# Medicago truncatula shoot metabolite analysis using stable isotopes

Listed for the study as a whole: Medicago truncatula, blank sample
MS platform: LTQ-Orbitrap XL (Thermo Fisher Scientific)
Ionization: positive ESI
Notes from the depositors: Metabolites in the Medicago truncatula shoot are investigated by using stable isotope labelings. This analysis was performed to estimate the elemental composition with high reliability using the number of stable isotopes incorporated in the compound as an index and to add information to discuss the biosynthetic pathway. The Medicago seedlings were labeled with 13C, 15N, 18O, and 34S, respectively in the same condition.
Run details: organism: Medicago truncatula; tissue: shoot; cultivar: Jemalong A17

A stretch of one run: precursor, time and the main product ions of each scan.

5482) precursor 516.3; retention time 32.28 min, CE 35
(472.3,100) / (471.4,68) / (454.0,38) / (453.0,42) / (436.1,18) / (366.1,38) / (365.1,27) / (238.1,41) / (237.1,36) / (216.9,69)

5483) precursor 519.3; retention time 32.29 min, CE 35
(474.3,32) / (473.3,45) / (456.1,64) / (455.0,75) / (368.2,30) / (367.1,34) / (317.1,31) / (240.2,39) / (239.1,40) / (216.9,100)

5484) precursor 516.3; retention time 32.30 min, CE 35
(472.3,15) / (471.2,100) / (470.1,27) / (452.9,37) / (452.1,22) / (365.1,21) / (364.2,14) / (237.1,25) / (235.9,23) / (216.9,56)

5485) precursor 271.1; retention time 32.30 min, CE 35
(271.1,100) / (253.2,15) / (243.2,6) / (229.1,15) / (225.2,10) / (154.1,5) / (153.1,46) / (145.1,7) / (121.1,6) / (119.1,6)

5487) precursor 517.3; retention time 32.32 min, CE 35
(473.3,49) / (472.2,100) / (471.2,69) / (454.0,43) / (453.1,45) / (366.2,25) / (365.2,27) / (315.2,41) / (238.0,35) / (216.9,95)

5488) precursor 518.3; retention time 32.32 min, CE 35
(473.3,95) / (472.1,72) / (455.0,43) / (454.0,81) / (367.2,34) / (316.1,56) / (315.1,42) / (239.0,34) / (238.2,35) / (217.0,100)

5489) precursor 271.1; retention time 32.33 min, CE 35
(271.1,100) / (253.2,12) / (242.6,4) / (229.0,13) / (225.1,10) / (211.1,5) / (154.1,7) / (153.0,52) / (145.1,5) / (119.1,7)

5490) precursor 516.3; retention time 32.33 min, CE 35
(472.3,22) / (471.3,100) / (470.1,21) / (453.1,34) / (451.9,34) / (365.2,18) / (314.1,48) / (313.2,19) / (237.1,22) / (216.9,52)

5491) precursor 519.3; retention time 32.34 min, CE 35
(473.3,41) / (456.0,16) / (454.9,48) / (368.3,16) / (367.3,20) / (317.1,100) / (316.2,94) / (257.1,16) / (239.1,25) / (216.9,46)

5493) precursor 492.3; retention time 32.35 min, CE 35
(474.1,17) / (455.9,16) / (448.4,20) / (291.1,21) / (290.1,43) / (289.2,40) / (257.1,70) / (256.1,100) / (255.2,46) / (238.0,16)

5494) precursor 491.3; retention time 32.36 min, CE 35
(447.3,10) / (446.3,11) / (311.8,11) / (291.2,16) / (289.1,53) / (288.1,19) / (256.1,100) / (255.1,41) / (254.3,10) / (238.1,24)

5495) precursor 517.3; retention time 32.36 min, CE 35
(473.2,7) / (454.9,15) / (431.2,18) / (430.2,11) / (317.1,100) / (316.2,84) / (315.4,20) / (255.1,13) / (239.1,9) / (216.9,10)

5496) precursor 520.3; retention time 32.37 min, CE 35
(456.0,4) / (432.3,9) / (431.3,14) / (318.1,51) / (317.1,100) / (316.2,18) / (257.1,4) / (256.1,13) / (255.0,3) / (240.2,3)

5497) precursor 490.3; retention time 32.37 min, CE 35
(446.4,5) / (310.5,5) / (290.2,15) / (289.1,4) / (288.1,44) / (287.4,10) / (255.1,100) / (253.9,34) / (237.1,21) / (236.0,5)

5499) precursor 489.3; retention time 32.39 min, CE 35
(291.2,12) / (290.2,22) / (289.1,42) / (288.1,34) / (257.0,14) / (256.0,100) / (255.1,92) / (254.2,36) / (238.1,18) / (237.1,12)

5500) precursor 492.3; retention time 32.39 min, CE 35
(447.4,9) / (434.3,13) / (311.9,9) / (292.2,11) / (290.2,63) / (289.1,32) / (257.0,75) / (255.9,100) / (239.1,16) / (238.1,10)

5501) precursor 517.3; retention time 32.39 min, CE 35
(431.3,10) / (430.2,17) / (317.1,60) / (316.0,100) / (256.1,6) / (255.0,10)

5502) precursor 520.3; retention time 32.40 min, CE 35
(432.3,13) / (431.2,13) / (318.0,69) / (317.2,100) / (316.4,22) / (315.5,3) / (257.1,6) / (256.0,12)

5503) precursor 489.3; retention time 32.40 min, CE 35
(398.7,5) / (311.0,14) / (290.2,16) / (288.2,44) / (287.2,9) / (255.1,100) / (254.1,28) / (253.3,7) / (237.1,20) / (236.2,11)

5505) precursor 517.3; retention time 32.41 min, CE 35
(432.3,4) / (431.1,11) / (430.2,12) / (333.3,4) / (318.2,27) / (317.1,100) / (316.1,93) / (315.2,33) / (256.0,7) / (255.0,11)

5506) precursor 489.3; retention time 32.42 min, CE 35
(310.4,10) / (291.2,13) / (290.2,14) / (289.1,49) / (288.2,38) / (256.1,89) / (255.1,100) / (254.3,25) / (238.0,17) / (237.0,16)

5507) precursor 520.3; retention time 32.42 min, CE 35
(432.3,11) / (431.1,16) / (318.1,73) / (317.1,100) / (316.3,24) / (257.2,6) / (256.0,12) / (238.3,4)

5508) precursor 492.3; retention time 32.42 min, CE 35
(434.3,12) / (292.3,14) / (291.2,12) / (290.1,83) / (289.1,36) / (257.1,100) / (256.1,80) / (255.5,41) / (239.1,16) / (238.0,18)

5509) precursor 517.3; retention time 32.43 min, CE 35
(430.2,14) / (429.2,8) / (316.1,100) / (315.1,71) / (314.1,6) / (255.1,7) / (254.0,9) / (237.2,3)

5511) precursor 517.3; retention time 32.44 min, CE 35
(431.2,15) / (430.2,13) / (429.1,5) / (318.2,29) / (317.1,100) / (316.1,89) / (315.3,41) / (256.1,7) / (255.1,11) / (254.0,5)

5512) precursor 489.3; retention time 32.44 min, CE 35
(310.8,12) / (291.2,16) / (290.2,10) / (289.1,50) / (288.0,38) / (256.1,93) / (255.1,100) / (254.2,18) / (238.2,13) / (237.1,15)

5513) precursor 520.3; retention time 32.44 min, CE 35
(432.3,10) / (431.2,10) / (318.1,68) / (317.2,100) / (316.3,11) / (257.0,6) / (256.0,12) / (255.0,4)

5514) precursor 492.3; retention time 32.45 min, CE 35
(434.3,12) / (292.2,13) / (291.2,16) / (290.2,78) / (289.1,53) / (257.1,96) / (256.1,100) / (255.5,49) / (239.2,12) / (238.1,22)

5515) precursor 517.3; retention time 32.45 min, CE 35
(430.3,16) / (429.3,8) / (332.3,3) / (316.1,100) / (315.0,72) / (255.1,7) / (254.1,5) / (253.2,4)

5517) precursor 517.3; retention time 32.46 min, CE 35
(431.2,10) / (430.3,14) / (429.2,4) / (318.2,31) / (317.1,87) / (316.1,100) / (315.1,44) / (256.1,7) / (255.1,9) / (254.1,5)

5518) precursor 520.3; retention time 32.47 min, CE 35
(432.3,5) / (431.2,13) / (318.1,35) / (317.1,100) / (316.4,22) / (257.0,3) / (256.0,7) / (255.3,6) / (238.1,4)

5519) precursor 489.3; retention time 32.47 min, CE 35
(433.4,8) / (291.2,13) / (290.1,11) / (289.1,49) / (288.0,34) / (256.0,100) / (255.1,71) / (254.4,30) / (238.0,20) / (237.0,15)

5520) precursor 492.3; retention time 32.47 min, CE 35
(434.4,16) / (292.2,16) / (291.1,10) / (290.1,84) / (289.2,37) / (257.1,100) / (256.2,79) / (255.4,33) / (239.2,21) / (238.1,16)

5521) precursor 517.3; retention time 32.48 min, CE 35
(430.1,12) / (429.0,7) / (316.1,100) / (315.1,57) / (314.2,6) / (255.1,9) / (254.1,6)

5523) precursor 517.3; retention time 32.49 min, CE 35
(431.3,11) / (430.3,14) / (386.2,4) / (318.1,21) / (317.1,92) / (316.1,100) / (315.1,33) / (256.1,6) / (255.1,14) / (254.0,5)

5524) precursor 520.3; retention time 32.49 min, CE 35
(432.3,8) / (431.1,17) / (318.1,54) / (317.1,100) / (316.2,17) / (257.1,4) / (256.1,10) / (255.0,4)

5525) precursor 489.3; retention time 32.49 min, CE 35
(311.9,9) / (291.1,14) / (290.1,7) / (289.2,49) / (288.2,26) / (256.0,100) / (255.1,60) / (254.4,23) / (238.1,15) / (237.1,12)

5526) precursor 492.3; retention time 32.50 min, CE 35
(434.4,17) / (312.7,11) / (292.2,14) / (290.1,69) / (289.1,26) / (257.0,100) / (256.0,65) / (255.1,15) / (239.1,19) / (238.1,11)

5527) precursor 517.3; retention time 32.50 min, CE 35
(430.2,14) / (429.2,12) / (316.1,79) / (315.3,100) / (314.3,14) / (255.1,10) / (253.9,12) / (237.1,3)

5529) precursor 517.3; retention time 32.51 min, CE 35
(432.2,4) / (431.2,15) / (430.2,14) / (318.1,27) / (317.0,98) / (316.1,100) / (315.1,40) / (256.1,8) / (255.1,14) / (254.2,5)

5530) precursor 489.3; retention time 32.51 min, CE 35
(311.8,8) / (310.9,12) / (291.1,14) / (289.1,50) / (288.2,29) / (256.1,100) / (255.2,65) / (254.5,26) / (238.1,20) / (237.3,10)

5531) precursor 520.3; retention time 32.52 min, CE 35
(432.3,12) / (431.2,13) / (319.3,3) / (318.1,75) / (317.0,100) / (257.1,8) / (256.0,11) / (255.1,4)

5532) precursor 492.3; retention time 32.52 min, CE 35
(312.8,12) / (292.2,15) / (291.2,13) / (290.2,91) / (289.2,33) / (257.1,100) / (256.1,92) / (255.2,24) / (239.1,19) / (238.2,18)

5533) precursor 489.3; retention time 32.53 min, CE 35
(398.4,7) / (310.9,10) / (290.2,15) / (288.1,58) / (287.3,15) / (255.2,100) / (254.5,72) / (253.4,7) / (237.2,19) / (236.3,10)

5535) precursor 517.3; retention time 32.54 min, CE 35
(431.3,15) / (430.2,12) / (332.4,6) / (318.1,26) / (317.1,88) / (316.1,100) / (315.1,36) / (256.0,6) / (255.1,6) / (254.1,7)

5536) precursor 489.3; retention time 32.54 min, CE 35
(433.3,7) / (312.0,9) / (310.9,7) / (291.2,14) / (289.1,55) / (288.2,25) / (256.1,100) / (254.9,78) / (238.0,18) / (237.0,11)

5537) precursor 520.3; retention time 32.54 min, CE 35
(432.2,8) / (431.2,12) / (318.1,58) / (317.0,100) / (256.2,8) / (237.9,3)

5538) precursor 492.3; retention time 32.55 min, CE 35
(434.3,14) / (292.1,10) / (291.2,14) / (290.2,56) / (289.2,48) / (257.1,62) / (256.1,100) / (255.3,22) / (239.2,14) / (238.0,18)

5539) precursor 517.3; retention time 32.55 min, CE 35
(430.3,15) / (429.3,6) / (331.3,5) / (316.1,100) / (315.1,63) / (314.0,6) / (255.1,10) / (253.8,7)

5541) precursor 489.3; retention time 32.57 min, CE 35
(291.3,11) / (290.2,18) / (289.2,44) / (288.1,36) / (287.2,10) / (256.0,94) / (255.0,100) / (254.2,39) / (238.1,19) / (237.0,15)

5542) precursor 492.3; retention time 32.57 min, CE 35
(434.3,19) / (311.9,20) / (291.2,15) / (290.2,64) / (289.1,50) / (257.0,64) / (256.1,100) / (255.5,44) / (239.0,9) / (238.1,17)

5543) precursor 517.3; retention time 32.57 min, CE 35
(431.2,19) / (430.1,8) / (416.3,3) / (332.3,5) / (317.1,100) / (316.2,73) / (315.4,13) / (256.0,8) / (255.1,6) / (238.1,4)

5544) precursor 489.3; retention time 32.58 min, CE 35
(310.9,8) / (290.2,12) / (289.2,8) / (288.1,42) / (287.1,17) / (255.1,100) / (254.1,42) / (253.4,20) / (237.1,16) / (235.9,8)

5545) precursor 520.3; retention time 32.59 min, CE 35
(432.3,10) / (431.3,15) / (333.3,5) / (332.3,4) / (318.1,54) / (317.2,100) / (316.3,20) / (257.1,6) / (255.9,16) / (238.1,3)

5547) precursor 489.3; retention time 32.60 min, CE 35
(310.9,14) / (290.2,28) / (289.1,50) / (288.1,33) / (257.1,16) / (256.0,93) / (255.0,100) / (254.2,39) / (238.1,19) / (237.1,15)

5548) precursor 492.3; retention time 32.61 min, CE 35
(434.4,19) / (313.0,11) / (292.2,20) / (290.1,88) / (289.1,23) / (257.0,100) / (256.2,79) / (255.2,20) / (239.2,21) / (238.1,14)

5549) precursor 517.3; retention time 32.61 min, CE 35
(431.3,16) / (430.3,9) / (333.4,7) / (332.3,8) / (317.1,100) / (316.0,65) / (256.0,6) / (255.0,6) / (238.0,6) / (217.0,6)

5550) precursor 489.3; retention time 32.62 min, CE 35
(472.4,6) / (398.5,6) / (310.9,9) / (290.2,11) / (288.1,47) / (287.1,10) / (255.0,100) / (254.0,27) / (237.1,14) / (236.4,14)

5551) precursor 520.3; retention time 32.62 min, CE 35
(502.4,10) / (475.3,6) / (432.3,13) / (431.3,16) / (417.3,7) / (318.1,100) / (317.1,90) / (316.3,17) / (257.1,12) / (256.0,11)

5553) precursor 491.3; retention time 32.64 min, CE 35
(473.1,18) / (290.1,30) / (289.1,42) / (288.1,32) / (257.1,22) / (256.1,81) / (255.2,100) / (254.3,37) / (238.1,15) / (237.0,15)

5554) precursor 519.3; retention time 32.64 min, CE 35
(473.3,12) / (431.3,16) / (430.3,11) / (387.3,6) / (332.4,7) / (317.1,100) / (316.0,68) / (256.0,8) / (255.1,7) / (216.9,17)

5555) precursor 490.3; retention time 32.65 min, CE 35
(472.4,12) / (359.0,18) / (358.1,9) / (310.5,9) / (290.3,13) / (288.1,48) / (287.1,8) / (255.1,100) / (254.1,21) / (237.0,19)

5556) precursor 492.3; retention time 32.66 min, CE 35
(447.3,25) / (434.3,28) / (360.2,15) / (292.1,15) / (290.1,71) / (257.1,100) / (256.1,33) / (239.3,14) / (238.4,18) / (171.1,12)

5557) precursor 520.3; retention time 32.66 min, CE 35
(502.3,15) / (474.8,13) / (432.2,19) / (431.2,14) / (333.3,8) / (318.1,100) / (317.2,44) / (316.4,10) / (257.1,9) / (256.2,8)

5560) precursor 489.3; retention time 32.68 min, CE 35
(473.4,12) / (447.4,13) / (446.4,17) / (360.1,26) / (359.2,20) / (291.2,15) / (289.1,48) / (256.0,100) / (255.2,33) / (238.2,18)

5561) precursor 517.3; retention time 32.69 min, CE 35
(501.3,16) / (473.4,86) / (431.2,20) / (388.2,36) / (387.1,24) / (332.3,13) / (317.1,100) / (316.0,40) / (256.0,12) / (216.9,44)

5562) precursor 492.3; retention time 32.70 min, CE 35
(474.3,18) / (448.4,24) / (447.3,36) / (434.2,36) / (429.2,16) / (360.3,40) / (290.0,62) / (257.1,100) / (256.1,35) / (171.1,37)

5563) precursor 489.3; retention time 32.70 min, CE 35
(472.3,26) / (359.1,100) / (358.2,35) / (288.2,31) / (273.1,19) / (257.1,21) / (255.1,83) / (254.0,27) / (239.2,19) / (237.0,19)

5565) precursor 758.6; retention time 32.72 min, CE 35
(740.5,11) / (739.5,13) / (715.5,22) / (714.5,68) / (713.5,100) / (712.6,19) / (711.3,11) / (600.5,26) / (599.5,69) / (439.2,9)

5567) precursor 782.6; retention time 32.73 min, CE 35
(764.4,31) / (738.7,20) / (737.6,49) / (723.4,44) / (694.3,21) / (470.2,44) / (469.2,100) / (414.1,33) / (413.2,69) / (399.3,50)

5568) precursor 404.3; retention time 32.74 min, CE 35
(386.3,4) / (359.1,26) / (358.4,4) / (341.3,100) / (323.3,4)

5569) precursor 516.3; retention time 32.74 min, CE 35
(500.4,17) / (499.7,16) / (473.3,31) / (387.1,100) / (386.1,37) / (319.1,13) / (316.0,50) / (301.1,16) / (216.9,30) / (199.0,18)

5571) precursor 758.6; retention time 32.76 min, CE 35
(739.0,12) / (715.5,10) / (714.5,39) / (713.6,56) / (712.6,13) / (711.2,11) / (704.3,6) / (601.6,14) / (600.6,30) / (599.5,100)

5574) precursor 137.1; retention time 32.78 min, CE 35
(120.1,6) / (118.9,4) / (95.0,5) / (90.0,100)

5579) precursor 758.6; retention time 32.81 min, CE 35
(741.2,23) / (715.5,31) / (714.6,100) / (713.8,29) / (674.8,19) / (673.7,23) / (574.7,13) / (502.7,20) / (496.6,18) / (478.6,21)

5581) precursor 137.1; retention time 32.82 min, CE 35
(119.9,6) / (119.0,5) / (109.1,3) / (95.1,6) / (91.0,4) / (90.0,100) / (81.1,3)

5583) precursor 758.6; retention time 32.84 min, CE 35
(740.4,8) / (739.6,10) / (738.6,7) / (714.6,17) / (713.5,39) / (711.6,15) / (710.7,9) / (601.6,7) / (600.6,35) / (599.5,100)

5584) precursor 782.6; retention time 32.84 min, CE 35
(764.5,55) / (737.5,31) / (723.4,100) / (722.6,38) / (641.6,51) / (520.5,27) / (502.4,34) / (470.2,36) / (469.3,39) / (399.1,29)

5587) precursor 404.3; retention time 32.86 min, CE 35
(386.1,4) / (359.2,23) / (358.3,4) / (341.2,100) / (325.1,3) / (323.3,7)

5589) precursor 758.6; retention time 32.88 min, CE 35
(740.4,13) / (739.4,10) / (715.6,7) / (714.7,14) / (713.4,32) / (712.5,11) / (711.2,16) / (601.5,10) / (600.5,41) / (599.5,100)

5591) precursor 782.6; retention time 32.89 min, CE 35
(764.6,40) / (737.6,49) / (736.5,29) / (723.6,100) / (722.8,41) / (719.1,44) / (697.6,33) / (526.3,39) / (502.5,42) / (399.4,42)

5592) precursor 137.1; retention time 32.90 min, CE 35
(120.0,6) / (119.0,5) / (95.0,5) / (90.9,3) / (90.0,100)

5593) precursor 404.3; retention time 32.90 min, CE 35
(386.4,3) / (359.2,28) / (358.5,3) / (341.3,100) / (323.2,6)

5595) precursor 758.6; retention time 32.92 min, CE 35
(741.0,8) / (739.2,8) / (714.6,15) / (713.3,20) / (711.9,7) / (711.1,6) / (601.6,10) / (600.5,36) / (599.5,100) / (496.5,6)

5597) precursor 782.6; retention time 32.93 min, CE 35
(764.1,16) / (740.5,9) / (737.4,34) / (723.4,100) / (651.4,15) / (502.5,22) / (469.1,27) / (448.6,10) / (413.2,13) / (276.5,10)

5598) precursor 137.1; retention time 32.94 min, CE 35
(120.0,6) / (118.9,4) / (95.1,6) / (91.0,3) / (90.0,100) / (81.0,3)

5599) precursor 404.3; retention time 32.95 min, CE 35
(386.2,3) / (359.3,23) / (358.5,6) / (341.3,100) / (323.3,5)

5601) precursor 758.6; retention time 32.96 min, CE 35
(740.2,9) / (739.2,8) / (714.4,11) / (713.3,6) / (712.6,7) / (711.1,8) / (601.6,8) / (600.5,42) / (599.5,100) / (502.6,6)

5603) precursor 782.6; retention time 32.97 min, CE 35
(764.3,61) / (737.7,46) / (723.4,100) / (722.2,32) / (713.6,34) / (683.3,27) / (543.4,34) / (520.3,31) / (420.5,23) / (414.6,25)

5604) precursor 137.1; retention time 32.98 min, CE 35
(120.1,7) / (119.0,5) / (95.1,6) / (91.0,4) / (90.0,100)

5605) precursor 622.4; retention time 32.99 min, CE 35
(520.1,35) / (345.1,21) / (344.1,15) / (333.1,100) / (331.9,40) / (327.1,30) / (311.3,28) / (310.2,15) / (257.1,16) / (239.1,47)

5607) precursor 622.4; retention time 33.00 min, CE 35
(520.1,24) / (519.0,26) / (333.0,94) / (331.9,100) / (330.9,77) / (327.1,26) / (326.2,28) / (310.1,29) / (239.1,24) / (238.1,32)

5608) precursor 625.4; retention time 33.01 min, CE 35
(521.2,29) / (363.9,23) / (346.1,32) / (334.1,100) / (333.0,46) / (328.2,36) / (312.2,31) / (311.4,30) / (271.2,24) / (240.1,49)

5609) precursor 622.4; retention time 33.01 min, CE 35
(519.2,26) / (344.2,23) / (332.0,100) / (330.9,65) / (326.1,30) / (310.3,23) / (309.4,23) / (269.2,19) / (238.2,35) / (237.2,21)

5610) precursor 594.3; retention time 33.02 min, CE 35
(579.1,76) / (578.3,90) / (577.5,79) / (345.0,49) / (327.2,88) / (311.2,100) / (310.3,54) / (257.1,63) / (239.1,70) / (238.1,46)

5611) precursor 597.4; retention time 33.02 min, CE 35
(579.9,44) / (579.0,100) / (364.0,39) / (346.1,38) / (328.3,37) / (312.1,66) / (311.1,49) / (305.5,33) / (258.0,31) / (239.0,33)

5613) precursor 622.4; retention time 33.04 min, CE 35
(333.1,69) / (332.1,100) / (331.0,64) / (327.2,25) / (311.2,24) / (310.2,24) / (309.1,23) / (239.2,24) / (238.1,30) / (237.2,36)

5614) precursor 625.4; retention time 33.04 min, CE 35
(521.1,24) / (345.0,31) / (334.0,62) / (333.1,100) / (332.3,23) / (327.0,28) / (312.1,34) / (311.0,29) / (240.2,41) / (239.1,26)

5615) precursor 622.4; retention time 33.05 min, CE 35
(519.3,26) / (343.9,27) / (332.1,100) / (331.3,63) / (326.1,36) / (310.2,37) / (287.1,20) / (269.2,21) / (238.1,37) / (237.1,25)

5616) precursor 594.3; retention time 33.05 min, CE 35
(578.7,100) / (577.6,53) / (362.1,25) / (345.0,29) / (343.9,22) / (327.2,26) / (311.1,64) / (309.9,43) / (239.1,36) / (238.0,28)

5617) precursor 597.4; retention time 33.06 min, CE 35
(579.6,100) / (578.5,90) / (345.9,35) / (321.1,37) / (312.2,33) / (311.2,52) / (305.9,52) / (291.2,38) / (258.0,33) / (239.2,47)

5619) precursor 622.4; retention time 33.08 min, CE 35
(333.1,85) / (332.2,100) / (331.2,84) / (330.5,33) / (326.3,26) / (311.2,34) / (310.2,37) / (239.1,33) / (238.1,32) / (237.2,27)

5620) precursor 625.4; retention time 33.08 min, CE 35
(521.3,29) / (334.0,100) / (332.9,69) / (332.1,23) / (328.2,62) / (312.2,41) / (311.1,34) / (258.2,21) / (240.1,51) / (239.1,31)

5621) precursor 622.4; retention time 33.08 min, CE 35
(519.2,28) / (362.0,20) / (344.1,26) / (332.1,100) / (331.1,77) / (326.3,31) / (310.2,32) / (309.2,23) / (238.2,30) / (237.3,30)

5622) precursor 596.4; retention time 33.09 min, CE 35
(578.9,78) / (577.9,85) / (363.0,33) / (344.1,38) / (327.1,68) / (311.2,100) / (310.3,75) / (290.2,35) / (239.1,44) / (238.0,55)

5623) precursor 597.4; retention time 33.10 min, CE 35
(579.8,80) / (578.9,100) / (435.2,34) / (345.2,35) / (312.2,84) / (311.0,96) / (306.1,73) / (291.2,33) / (240.2,39) / (239.2,58)

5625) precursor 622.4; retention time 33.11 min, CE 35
(344.0,19) / (333.1,62) / (332.1,100) / (331.2,47) / (330.5,20) / (326.2,23) / (311.2,19) / (310.1,25) / (239.0,23) / (238.1,25)

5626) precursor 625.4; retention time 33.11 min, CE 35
(521.2,33) / (520.2,28) / (334.0,89) / (333.0,100) / (328.1,36) / (327.1,22) / (312.2,25) / (257.2,25) / (240.2,46) / (239.1,35)

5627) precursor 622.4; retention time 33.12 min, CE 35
(519.3,31) / (518.2,20) / (344.0,27) / (332.1,100) / (331.1,73) / (326.2,25) / (310.1,23) / (269.2,18) / (238.1,34) / (236.9,25)

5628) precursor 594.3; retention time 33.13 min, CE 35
(578.7,100) / (577.8,47) / (362.1,35) / (345.0,43) / (327.3,58) / (311.1,91) / (310.0,49) / (257.1,43) / (239.1,51) / (238.0,52)

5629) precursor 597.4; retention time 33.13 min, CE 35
(579.6,100) / (578.6,38) / (363.9,49) / (328.2,32) / (312.2,64) / (311.1,33) / (306.1,36) / (291.2,25) / (258.1,36) / (240.0,38)

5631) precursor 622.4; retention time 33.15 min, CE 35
(333.0,81) / (332.0,100) / (331.0,56) / (327.1,26) / (326.1,21) / (311.1,27) / (310.2,33) / (254.9,23) / (239.1,28) / (238.1,27)

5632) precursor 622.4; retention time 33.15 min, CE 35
(519.2,21) / (344.0,15) / (332.0,100) / (331.0,27) / (326.2,17) / (310.2,15) / (309.5,12) / (287.1,14) / (269.2,15) / (238.1,34)

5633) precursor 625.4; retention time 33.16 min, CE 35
(521.0,28) / (364.1,23) / (346.0,24) / (334.0,100) / (333.0,52) / (328.2,40) / (327.2,18) / (312.2,37) / (240.1,44) / (239.1,21)

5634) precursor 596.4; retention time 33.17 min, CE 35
(579.0,41) / (578.2,86) / (363.1,37) / (344.4,29) / (328.8,22) / (311.0,100) / (304.9,23) / (290.2,20) / (257.1,52) / (238.9,45)

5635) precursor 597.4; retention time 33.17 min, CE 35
(579.5,100) / (551.2,22) / (346.1,69) / (327.8,23) / (312.3,35) / (306.0,25) / (291.0,23) / (258.0,28) / (240.1,65) / (238.8,25)

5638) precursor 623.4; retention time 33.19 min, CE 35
(607.5,32) / (521.3,27) / (425.3,25) / (334.1,100) / (333.3,71) / (328.3,33) / (327.4,24) / (312.3,48) / (271.2,38) / (240.2,48)

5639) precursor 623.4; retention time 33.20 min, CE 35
(520.2,37) / (467.5,24) / (362.9,18) / (345.1,19) / (333.0,100) / (332.1,18) / (327.3,29) / (311.1,39) / (288.0,17) / (239.2,34)
